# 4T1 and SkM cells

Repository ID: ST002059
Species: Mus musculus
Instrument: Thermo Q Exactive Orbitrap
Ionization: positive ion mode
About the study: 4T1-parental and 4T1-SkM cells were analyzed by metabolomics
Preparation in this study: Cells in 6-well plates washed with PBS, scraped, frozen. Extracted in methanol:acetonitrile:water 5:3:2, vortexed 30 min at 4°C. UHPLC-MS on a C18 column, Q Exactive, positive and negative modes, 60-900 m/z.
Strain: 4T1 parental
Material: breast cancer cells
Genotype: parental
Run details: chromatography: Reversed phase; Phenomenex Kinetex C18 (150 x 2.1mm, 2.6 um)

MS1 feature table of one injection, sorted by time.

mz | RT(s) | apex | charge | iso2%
232.191 | 105 | 2.1e5 | - | -
140.996 | 105 | 1.7e5 | - | -
112.518 | 105 | 1.5e5 | - | -
135.102 | 105 | 1.4e5 | - | -
245.186 | 105 | 1.1e5 | - | -
144.066 | 105 | 9.7e4 | - | -
167.107 | 105 | 9.6e4 | - | -
157.029 | 105 | 8.3e4 | - | -
333.202 | 105 | 8.2e4 | - | -
139.075 | 105 | 7.8e4 | - | -
227.175 | 105 | 7.5e4 | - | -
142.991 | 105 | 6.9e4 | - | -
113.036 | 105 | 6.1e4 | - | -
199.180 | 105 | 5.3e4 | - | -
94.545 | 105 | 4.4e4 | - | -
125.964 | 105 | 6.0e4 | - | -
123.046 | 105 | 5.8e4 | - | -
95.044 | 105 | 5.6e4 | - | -
99.080 | 105 | 5.5e4 | - | -
99.014 | 105 | 5.1e4 | - | -
125.530 | 106 | 1.5e5 | - | -
91.505 | 106 | 3.8e5 | - | -
94.045 | 106 | 3.8e5 | - | -
320.207 | 106 | 3.1e5 | - | -
110.522 | 106 | 2.9e5 | - | -
174.957 | 106 | 2.9e5 | - | -
84.081 | 106 | 2.2e5 | - | -
116.524 | 106 | 1.3e5 | - | -
176.953 | 106 | 1.0e5 | - | -
202.509 | 106 | 9.3e4 | - | -
962.725 | 106 | 8.5e4 | - | -
188.979 | 106 | 7.8e4 | - | -
69.994 | 106 | 7.8e4 | - | -
100.011 | 106 | 7.6e4 | - | -
236.957 | 106 | 7.4e4 | - | -
347.217 | 106 | 7.4e4 | - | -
198.011 | 106 | 7.0e4 | - | -
224.011 | 106 | 6.4e4 | - | -
92.503 | 106 | 6.1e4 | - | -
178.991 | 106 | 3.4e5 | - | -
98.014 | 106 | 2.3e5 | - | -
159.084 | 106 | 1.7e5 | - | -
158.118 | 106 | 1.2e5 | - | -
888.899 | 106 | 1.2e5 | - | -
103.032 | 106 | 9.3e4 | - | -
167.034 | 106 | 9.1e4 | - | -
185.983 | 106 | 8.6e4 | - | -
113.518 | 106 | 8.2e4 | - | -
91.009 | 106 | 8.0e4 | - | -
247.467 | 106 | 7.7e4 | - | -
119.957 | 106 | 4.2e4 | - | -
77.043 | 106 | 3.9e4 | - | -
208.039 | 107 | 4.2e5 | - | -
123.049 | 107 | 3.8e5 | - | -
238.201 | 107 | 2.6e5 | - | -
181.988 | 107 | 2.5e5 | - | -
124.112 | 107 | 2.4e5 | - | -
193.143 | 107 | 2.3e5 | - | -
166.991 | 107 | 2.2e5 | - | -
153.091 | 107 | 1.5e5 | - | -
228.007 | 107 | 1.5e5 | - | -
183.102 | 107 | 1.2e5 | - | -
213.983 | 107 | 1.1e5 | - | -
214.012 | 107 | 8.3e4 | - | -
159.986 | 107 | 8.1e4 | - | -
168.999 | 107 | 7.6e4 | - | -
124.956 | 107 | 7.4e4 | - | -
190.050 | 107 | 7.2e4 | - | -
162.983 | 107 | 6.9e4 | - | -
219.976 | 107 | 6.8e4 | - | -
182.018 | 107 | 6.3e4 | - | -
261.465 | 107 | 5.3e4 | - | -
180.990 | 107 | 5.1e4 | - | -
196.017 | 107 | 2.9e5 | - | -
89.507 | 107 | 2.8e5 | - | -
233.186 | 107 | 2.6e5 | - | -
200.013 | 107 | 2.6e5 | - | -
157.989 | 107 | 1.6e5 | - | -
176.143 | 107 | 1.2e5 | - | -
125.096 | 107 | 1.2e5 | - | -
143.011 | 107 | 9.3e4 | - | -
199.015 | 107 | 9.1e4 | - | -
182.022 | 107 | 9.1e4 | - | -
118.032 | 107 | 9.0e4 | - | -
132.048 | 107 | 8.7e4 | - | -
147.031 | 107 | 8.3e4 | - | -
192.022 | 107 | 7.5e4 | - | -
165.983 | 107 | 7.5e4 | - | -
140.986 | 107 | 7.3e4 | - | -
213.111 | 107 | 5.5e4 | - | -
80.948 | 107 | 4.9e4 | - | -
354.932 | 107 | 4.9e4 | - | -
130.522 | 107 | 3.1e5 | - | -
160.984 | 107 | 2.6e5 | - | -
152.995 | 107 | 1.3e5 | - | -
108.023 | 107 | 9.3e4 | - | -
285.132 | 107 | 8.2e4 | - | -
363.237 | 107 | 8.1e4 | - | -
118.028 | 107 | 5.8e4 | - | -
226.012 | 108 | 3.7e5 | - | -
114.017 | 108 | 2.5e5 | - | -
171.100 | 108 | 2.3e5 | - | -
337.125 | 108 | 1.5e5 | - | -
150.996 | 108 | 1.3e5 | - | -
260.222 | 108 | 1.2e5 | - | -
89.008 | 108 | 1.2e5 | - | -
195.020 | 108 | 1.1e5 | - | -
98.961 | 108 | 9.7e4 | - | -
184.486 | 108 | 7.9e4 | - | -
334.186 | 108 | 7.8e4 | - | -
125.060 | 108 | 7.7e4 | - | -
177.055 | 108 | 7.0e4 | - | -
260.185 | 108 | 6.9e4 | - | -
164.067 | 108 | 6.3e4 | - | -
140.951 | 108 | 5.5e4 | - | -
290.159 | 108 | 5.3e4 | - | -
110.522 | 108 | 3.3e5 | - | -
109.022 | 108 | 3.1e5 | - | -
245.138 | 108 | 2.8e5 | - | -
297.133 | 108 | 1.8e5 | - | -
304.248 | 108 | 1.2e5 | - | -
227.128 | 108 | 1.1e5 | - | -
123.080 | 108 | 1.1e5 | - | -
169.086 | 108 | 1.1e5 | - | -
239.175 | 108 | 8.3e4 | - | -
159.989 | 108 | 8.2e4 | - | -
304.212 | 108 | 7.4e4 | - | -
134.530 | 108 | 7.2e4 | - | -
224.988 | 108 | 6.8e4 | - | -
250.147 | 108 | 6.0e4 | - | -
124.039 | 108 | 8.4e4 | - | -
211.131 | 108 | 5.4e4 | - | -
239.578 | 109 | 4.2e5 | - | -
197.551 | 109 | 4.1e5 | 2 | -
87.044 | 109 | 3.6e5 | - | -
198.570 | 109 | 3.1e5 | - | -
206.102 | 109 | 2.6e5 | - | -
120.025 | 109 | 2.2e5 | - | -
263.127 | 109 | 1.9e5 | - | -
145.101 | 109 | 1.9e5 | - | -
169.051 | 109 | 1.9e5 | - | -
185.096 | 109 | 1.2e5 | - | -
213.142 | 109 | 1.1e5 | - | -
603.298 | 109 | 1.0e5 | - | -
193.071 | 109 | 9.8e4 | - | -
214.253 | 109 | 6.9e4 | - | -
171.186 | 109 | 6.7e4 | - | -
142.984 | 109 | 5.2e4 | - | -
151.075 | 109 | 4.4e4 | - | -
246.170 | 109 | 3.7e5 | - | -
197.053 | 109 | 3.4e5 | - | -
653.209 | 109 | 3.4e5 | - | -
118.065 | 109 | 3.3e5 | - | -
260.021 | 109 | 3.2e5 | - | -
99.044 | 109 | 2.8e5 | - | -
152.028 | 109 | 2.6e5 | - | -
240.180 | 109 | 2.4e5 | - | -
128.071 | 109 | 2.3e5 | - | -
260.072 | 109 | 2.2e5 | - | -
133.065 | 109 | 2.2e5 | - | -
102.055 | 109 | 2.0e5 | - | -
689.186 | 109 | 2.0e5 | - | -
230.591 | 109 | 1.7e5 | - | -
228.159 | 109 | 1.6e5 | - | -
193.036 | 109 | 1.5e5 | - | -
655.206 | 109 | 1.5e5 | - | -
221.061 | 109 | 1.5e5 | - | -
440.076 | 109 | 1.3e5 | - | -
72.081 | 109 | 1.3e5 | - | -
117.066 | 109 | 1.2e5 | - | -
394.071 | 109 | 1.2e5 | - | -
109.065 | 109 | 1.1e5 | - | -
347.127 | 109 | 1.1e5 | - | -
181.576 | 109 | 1.1e5 | - | -
133.101 | 109 | 1.0e5 | - | -
71.049 | 109 | 9.8e4 | - | -
80.049 | 109 | 9.5e4 | - | -
73.027 | 109 | 8.8e4 | - | -
141.091 | 109 | 8.5e4 | - | -
98.060 | 109 | 8.5e4 | - | -
305.156 | 109 | 7.9e4 | - | -
191.561 | 109 | 7.4e4 | - | -
94.065 | 109 | 4.9e4 | - | -
303.048 | 109 | 3.7e5 | - | -
383.101 | 109 | 3.7e5 | - | -
102.066 | 109 | 3.7e5 | - | -
88.076 | 109 | 3.0e5 | - | -
182.190 | 109 | 2.8e5 | - | -
217.566 | 109 | 2.6e5 | - | -
290.196 | 109 | 2.4e5 | - | -
401.074 | 109 | 2.2e5 | - | -
109.101 | 109 | 1.9e5 | - | -
681.241 | 109 | 1.7e5 | - | -
305.044 | 109 | 1.6e5 | - | -
240.575 | 109 | 1.3e5 | - | -
144.982 | 109 | 1.3e5 | - | -
195.088 | 109 | 1.3e5 | - | -
125.071 | 109 | 1.2e5 | - | -
90.091 | 109 | 1.1e5 | - | -
173.117 | 109 | 1.1e5 | - | -
100.112 | 109 | 1.1e5 | - | -
153.026 | 109 | 1.0e5 | - | -
399.073 | 109 | 9.6e4 | - | -
391.045 | 109 | 9.1e4 | - | -
225.138 | 109 | 9.0e4 | - | -
101.060 | 109 | 8.9e4 | - | -
122.096 | 109 | 7.3e4 | - | -
230.248 | 109 | 6.6e4 | - | -
121.023 | 109 | 6.3e4 | - | -
259.024 | 109 | 6.1e4 | - | -
137.096 | 109 | 5.6e4 | - | -
110.518 | 109 | 5.3e4 | - | -
677.231 | 109 | 4.8e4 | - | -
217.191 | 110 | 2.1e5 | - | -
155.107 | 110 | 1.6e5 | - | -
116.107 | 110 | 1.5e5 | - | -
213.147 | 110 | 1.5e5 | - | -
442.100 | 110 | 1.4e5 | - | -
370.203 | 110 | 1.0e5 | - | -
389.118 | 110 | 1.0e5 | - | -
127.112 | 110 | 9.4e4 | - | -
403.069 | 110 | 8.8e4 | - | -
379.089 | 110 | 7.5e4 | - | -
393.041 | 110 | 7.1e4 | - | -
143.981 | 110 | 2.0e5 | - | -
274.274 | 110 | 1.4e5 | - | -
169.122 | 110 | 8.0e4 | - | -
99.055 | 110 | 5.7e4 | - | -
186.185 | 110 | 5.6e4 | - | -
237.020 | 110 | 5.6e4 | - | -
146.081 | 110 | 5.6e4 | - | -
142.987 | 110 | 4.6e4 | - | -
202.010 | 110 | 3.9e4 | - | -
296.243 | 110 | 2.7e5 | - | -
133.033 | 110 | 2.0e5 | - | -
69.045 | 110 | 1.5e5 | - | -
124.544 | 110 | 9.4e4 | - | -
350.289 | 110 | 8.2e4 | - | -
260.222 | 110 | 7.8e4 | - | -
113.107 | 110 | 7.5e4 | - | -
158.190 | 110 | 7.1e4 | - | -
143.154 | 110 | 6.5e4 | - | -
192.022 | 110 | 5.8e4 | - | -
184.485 | 110 | 5.8e4 | - | -
155.994 | 110 | 5.7e4 | - | -
334.222 | 110 | 5.5e4 | - | -
113.060 | 110 | 4.6e4 | - | -
137.987 | 110 | 4.2e4 | - | -
100.011 | 110 | 4.0e4 | - | -
200.071 | 111 | 1.9e5 | - | -
110.023 | 111 | 1.3e5 | - | -
132.032 | 111 | 1.1e5 | - | -
89.008 | 111 | 1.0e5 | - | -
313.164 | 111 | 8.4e4 | - | -
118.028 | 111 | 7.4e4 | - | -
288.253 | 111 | 7.0e4 | - | -
85.061 | 111 | 6.4e4 | - | -
258.170 | 111 | 5.5e4 | - | -
139.123 | 111 | 5.2e4 | - | -
160.097 | 111 | 5.0e4 | - | -
145.170 | 111 | 4.6e4 | - | -
348.274 | 111 | 4.5e4 | - | -
171.006 | 111 | 4.4e4 | - | -
185.023 | 111 | 3.5e4 | - | -
236.957 | 111 | 3.4e4 | - | -
118.032 | 111 | 3.4e4 | - | -
196.993 | 111 | 3.3e4 | - | -
112.520 | 111 | 4.1e5 | - | -
232.190 | 111 | 1.3e5 | - | -
216.196 | 111 | 9.3e4 | - | -
176.953 | 111 | 8.1e4 | - | -
151.096 | 111 | 4.5e4 | - | -
115.073 | 111 | 3.7e4 | - | -
77.043 | 111 | 3.7e4 | - | -
183.010 | 111 | 4.0e5 | - | -
198.149 | 111 | 3.0e5 | - | -
207.017 | 111 | 2.8e5 | - | -
216.159 | 111 | 2.7e5 | - | -
226.146 | 111 | 1.2e5 | - | -
209.013 | 111 | 1.2e5 | - | -
244.227 | 111 | 1.0e5 | - | -
294.191 | 111 | 9.3e4 | - | -
213.983 | 111 | 8.5e4 | - | -
229.142 | 111 | 8.0e4 | - | -
168.016 | 111 | 6.8e4 | - | -
92.503 | 111 | 6.8e4 | - | -
185.983 | 111 | 6.1e4 | - | -
214.012 | 111 | 6.0e4 | - | -
345.238 | 111 | 5.8e4 | - | -
139.075 | 111 | 5.7e4 | - | -
125.090 | 111 | 5.3e4 | - | -
188.978 | 111 | 5.3e4 | - | -
195.138 | 111 | 4.4e4 | - | -
122.060 | 111 | 4.1e4 | - | -
143.034 | 111 | 4.1e4 | - | -
187.126 | 111 | 4.1e4 | - | -
362.253 | 111 | 3.7e4 | - | -
98.060 | 111 | 3.7e4 | - | -
352.233 | 111 | 3.5e4 | - | -
332.279 | 111 | 2.9e4 | - | -
286.906 | 111 | 2.8e4 | - | -
215.983 | 112 | 3.2e5 | - | -
217.979 | 112 | 1.8e5 | - | -
362.217 | 112 | 1.6e5 | - | -
406.352 | 112 | 8.7e4 | - | -
130.533 | 112 | 8.4e4 | - | -
172.956 | 112 | 7.2e4 | - | -
119.014 | 112 | 7.1e4 | - | -
354.932 | 112 | 6.9e4 | - | -
284.910 | 112 | 6.9e4 | - | -
300.180 | 112 | 6.4e4 | - | -
95.086 | 112 | 5.8e4 | - | -
234.170 | 112 | 5.5e4 | - | -
339.141 | 112 | 5.5e4 | - | -
139.112 | 112 | 5.2e4 | - | -
187.096 | 112 | 3.9e4 | - | -
100.957 | 112 | 3.7e4 | - | -
314.196 | 112 | 3.4e4 | - | -
142.991 | 112 | 3.3e4 | - | -
212.986 | 112 | 3.2e4 | - | -
97.514 | 112 | 2.5e4 | - | -
133.530 | 112 | 2.8e5 | - | -
149.045 | 112 | 2.7e5 | - | -
355.063 | 112 | 2.3e5 | 1 | -
95.060 | 112 | 1.6e5 | - | -
167.055 | 112 | 1.5e5 | - | -
214.122 | 112 | 7.9e4 | - | -
468.308 | 112 | 7.5e4 | - | -
192.068 | 112 | 6.1e4 | - | -
288.180 | 112 | 5.9e4 | - | -
316.212 | 112 | 5.8e4 | - | -
566.308 | 112 | 5.5e4 | - | -
496.339 | 112 | 5.2e4 | - | -
325.937 | 112 | 5.2e4 | - | -
121.101 | 112 | 4.3e4 | - | -
184.018 | 112 | 4.3e4 | - | -
215.206 | 112 | 4.3e4 | - | -
138.995 | 112 | 4.1e4 | - | -
334.186 | 112 | 4.1e4 | - | -
282.910 | 112 | 4.1e4 | - | -
327.216 | 112 | 3.8e4 | - | -
135.117 | 112 | 3.6e4 | - | -
115.075 | 112 | 3.5e4 | - | -
83.042 | 112 | 3.3e4 | - | -
138.055 | 112 | 3.3e4 | - | -
406.279 | 112 | 3.3e4 | - | -
290.232 | 112 | 3.2e4 | - | -
302.196 | 112 | 1.8e5 | - | -
494.324 | 112 | 1.1e5 | 1 | -
134.071 | 112 | 1.1e5 | - | -
111.092 | 112 | 9.7e4 | - | -
134.530 | 112 | 9.6e4 | - | -
157.086 | 112 | 8.4e4 | - | -
266.196 | 112 | 7.3e4 | - | -
209.153 | 112 | 6.0e4 | - | -
103.032 | 112 | 4.8e4 | - | -
266.938 | 112 | 4.6e4 | - | -
178.949 | 112 | 4.0e4 | - | -
388.269 | 112 | 3.6e4 | - | -
83.035 | 112 | 3.5e4 | - | -
165.091 | 112 | 3.4e4 | - | -
197.154 | 112 | 3.4e4 | - | -
255.159 | 112 | 3.2e4 | - | -
118.050 | 112 | 3.2e4 | - | -
157.122 | 112 | 3.1e4 | - | -
269.210 | 112 | 2.9e4 | - | -
94.546 | 112 | 2.8e4 | - | -
128.107 | 113 | 1.1e5 | - | -
186.149 | 113 | 6.7e4 | - | -
167.154 | 113 | 5.1e4 | - | -
203.933 | 113 | 4.5e4 | - | -
288.216 | 113 | 4.4e4 | - | -
83.077 | 113 | 3.9e4 | - | -
197.117 | 113 | 3.4e4 | - | -
75.100 | 113 | 2.0e5 | - | -
102.128 | 113 | 1.8e5 | - | -
335.221 | 113 | 7.3e4 | - | -
397.324 | 113 | 4.4e4 | - | -
115.076 | 113 | 2.9e4 | - | -
286.310 | 113 | 2.8e4 | - | -
317.212 | 113 | 2.7e4 | - | -
274.201 | 113 | 1.8e5 | - | -
331.209 | 113 | 1.8e5 | - | -
309.227 | 113 | 1.5e5 | - | -
354.285 | 113 | 9.3e4 | - | -
167.107 | 113 | 8.0e4 | - | -
208.191 | 113 | 7.2e4 | - | -
239.089 | 113 | 5.7e4 | - | -
272.258 | 113 | 5.3e4 | - | -
330.227 | 113 | 4.9e4 | - | -
217.107 | 113 | 4.5e4 | - | -
262.164 | 113 | 4.3e4 | - | -
239.164 | 113 | 4.2e4 | - | -
223.169 | 113 | 4.0e4 | - | -
143.081 | 113 | 3.6e4 | - | -
358.222 | 113 | 3.2e4 | - | -
360.238 | 113 | 2.5e4 | - | -
230.175 | 114 | 2.5e5 | - | -
212.164 | 114 | 1.8e5 | - | -
83.085 | 114 | 3.7e4 | - | -
